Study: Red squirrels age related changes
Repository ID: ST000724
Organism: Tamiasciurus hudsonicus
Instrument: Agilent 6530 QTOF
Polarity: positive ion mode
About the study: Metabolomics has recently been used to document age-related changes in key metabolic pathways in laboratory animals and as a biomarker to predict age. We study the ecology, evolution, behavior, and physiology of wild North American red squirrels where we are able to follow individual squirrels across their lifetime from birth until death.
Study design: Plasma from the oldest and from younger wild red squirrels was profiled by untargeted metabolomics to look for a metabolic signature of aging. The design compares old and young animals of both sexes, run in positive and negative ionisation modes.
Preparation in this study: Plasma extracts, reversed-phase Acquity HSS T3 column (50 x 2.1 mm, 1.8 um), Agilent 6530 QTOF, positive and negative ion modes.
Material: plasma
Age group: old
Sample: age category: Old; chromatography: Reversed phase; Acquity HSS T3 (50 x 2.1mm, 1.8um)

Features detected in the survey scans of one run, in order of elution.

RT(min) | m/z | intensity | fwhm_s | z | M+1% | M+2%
7.81 | 181.085 | 5.1e3 | 6 | - | - | -
7.86 | 277.070 | 6.4e3 | 6 | 1 | 20 | -
7.88 | 162.092 | 4.6e3 | 5 | - | - | -
7.88 | 230.080 | 1.8e4 | 5 | 1 | 14 | -
7.88 | 210.110 | 1.7e4 | 5 | - | - | -
7.88 | 170.118 | 1.4e4 | 5 | 1 | 13 | -
7.88 | 188.128 | 8.0e3 | 5 | - | - | -
7.88 | 166.086 | 5.7e3 | 6 | - | - | -
7.88 | 116.029 | 3.6e3 | 76 | - | - | -
7.89 | 190.087 | 3.3e3 | 5 | - | - | -
7.90 | 239.091 | 6.1e3 | 5 | 1 | 14 | -
7.91 | 227.090 | 1.4e4 | 5 | 1 | 12 | 6
7.91 | 187.097 | 5.2e3 | 5 | - | - | -
7.96 | 178.087 | 5.1e3 | 5 | 1 | 21 | -
7.98 | 407.190 | 5.6e3 | 5 | 1 | 18 | -
8.01 | 319.078 | 6.3e3 | 6 | 1 | 18 | -
8.07 | 205.092 | 6.0e3 | 5 | 2 | 16 | -
8.07 | 128.106 | 4.2e3 | 9 | - | - | -
8.09 | 172.133 | 4.1e3 | 7 | 1 | 20 | -
8.11 | 269.091 | 1.3e4 | 5 | 1 | 15 | -
8.11 | 194.117 | 4.0e3 | 20 | - | - | -
8.23 | 158.999 | 3.7e3 | 100 | - | - | -
8.31 | 253.098 | 4.9e3 | 5 | 1 | 17 | -
8.31 | 251.105 | 3.3e3 | 4 | - | - | -
8.33 | 158.004 | 3.9e3 | 33 | - | - | -
8.33 | 261.133 | 3.5e3 | 5 | - | - | -
8.35 | 185.115 | 5.5e3 | 5 | - | - | -
8.38 | 344.207 | 7.6e3 | 4 | 1 | 20 | 5
8.41 | 204.123 | 4.6e3 | 9 | - | - | -
8.42 | 226.106 | 4.0e3 | 9 | - | - | -
8.44 | 241.104 | 3.2e3 | 4 | - | - | -
8.45 | 175.097 | 1.2e4 | 5 | 1 | 11 | -
8.46 | 171.102 | 6.2e3 | 6 | - | - | -
8.46 | 127.540 | 5.6e3 | 5 | - | - | -
8.46 | 83.086 | 5.5e3 | 5 | 1 | 9 | -
8.46 | 213.045 | 4.8e3 | 5 | - | - | -
8.46 | 111.081 | 4.4e3 | 6 | 1 | 10 | -
8.46 | 270.043 | 4.0e3 | 4 | - | - | -
8.46 | 192.123 | 3.9e3 | 6 | - | - | -
8.47 | 139.075 | 4.1e3 | 5 | - | - | -
8.48 | 267.157 | 5.6e3 | 5 | 1 | 16 | -
8.51 | 269.172 | 3.3e3 | 4 | - | - | -
8.53 | 126.978 | 4.6e3 | 159 | - | - | -
8.59 | 176.071 | 1.5e4 | 5 | - | - | -
8.60 | 198.054 | 4.0e3 | 3 | - | - | -
8.61 | 269.169 | 3.9e3 | 3 | - | - | -
8.63 | 427.091 | 8.1e3 | 8 | 1 | 23 | 31
8.63 | 203.079 | 5.2e3 | 9 | - | - | -
8.64 | 366.126 | 1.9e4 | 6 | - | - | -
8.64 | 234.079 | 9.4e3 | 9 | - | - | -
8.64 | 431.103 | 4.9e3 | 10 | 1 | 30 | -
8.64 | 183.068 | 4.8e3 | 8 | - | - | -
8.65 | 386.636 | 7.3e3 | 7 | - | - | -
8.66 | 299.164 | 1.2e4 | 5 | 1 | 20 | -
8.66 | 385.106 | 8.3e3 | 5 | - | - | -
8.66 | 301.144 | 7.6e3 | 5 | 1 | 26 | -
8.66 | 237.127 | 5.6e3 | 5 | 1 | 23 | -
8.66 | 737.255 | 4.3e3 | 6 | 1 | 55 | 35
8.66 | 675.279 | 3.4e3 | 5 | 1 | 56 | 19
8.67 | 539.193 | 2.0e4 | 6 | 2 | 68 | -
8.67 | 297.148 | 7.0e3 | 6 | 1 | 25 | -
8.67 | 347.150 | 6.6e3 | 6 | 1 | 25 | -
8.67 | 885.334 | 5.6e3 | 4 | 2 | 103 | -
8.67 | 747.210 | 4.4e3 | 6 | - | - | -
8.67 | 199.095 | 3.7e3 | 7 | - | - | -
8.67 | 447.075 | 3.5e3 | 8 | - | - | -
8.68 | 366.625 | 8.2e3 | 6 | 1 | 9 | -
8.68 | 387.138 | 4.5e3 | 8 | 2 | 31 | -
8.68 | 221.132 | 4.4e3 | 5 | - | - | -
8.68 | 367.137 | 3.7e3 | 5 | - | - | -
8.69 | 213.565 | 3.8e3 | 9 | - | - | -
8.70 | 182.565 | 2.0e4 | 9 | 1 | 5 | 3
8.70 | 212.087 | 6.0e3 | 9 | 2 | 24 | -
8.70 | 773.232 | 4.0e3 | 8 | 1 | 46 | -
8.73 | 213.110 | 5.4e3 | 8 | - | - | -
8.73 | 181.084 | 4.6e3 | 8 | - | - | -
8.74 | 247.154 | 8.0e3 | 5 | 1 | 19 | -
8.74 | 211.098 | 3.8e3 | 5 | - | - | -
8.74 | 225.112 | 3.8e3 | 4 | 1 | 19 | -
8.77 | 228.064 | 6.4e3 | 6 | - | - | -
8.77 | 131.050 | 5.5e3 | 5 | - | - | -
8.78 | 223.095 | 7.9e3 | 5 | - | - | -
8.78 | 206.082 | 6.9e3 | 5 | - | - | -
8.78 | 451.216 | 5.6e3 | 4 | 1 | 18 | -
8.78 | 126.977 | 4.3e3 | 11 | - | - | -
8.78 | 183.099 | 3.8e3 | 4 | - | - | -
8.78 | 201.112 | 3.3e3 | 6 | - | - | -
8.81 | 313.111 | 3.5e3 | 5 | - | - | -
8.82 | 218.028 | 5.7e3 | 5 | - | - | -
8.86 | 227.109 | 4.6e3 | 5 | - | - | -
8.88 | 241.106 | 5.0e3 | 8 | 1 | 14 | -
8.89 | 241.105 | 5.5e3 | 5 | 1 | 13 | -
8.89 | 260.090 | 3.2e3 | 4 | - | - | -
8.90 | 126.979 | 4.0e3 | 23 | - | - | -
8.91 | 238.108 | 5.4e3 | 5 | - | - | -
8.98 | 126.976 | 4.7e3 | 4 | - | - | -
9.07 | 183.099 | 1.6e4 | 5 | 1 | 13 | -
9.07 | 143.107 | 1.2e4 | 5 | 1 | 13 | -
9.07 | 125.096 | 1.0e4 | 5 | - | - | -
9.07 | 349.166 | 3.9e3 | 5 | 1 | 25 | -
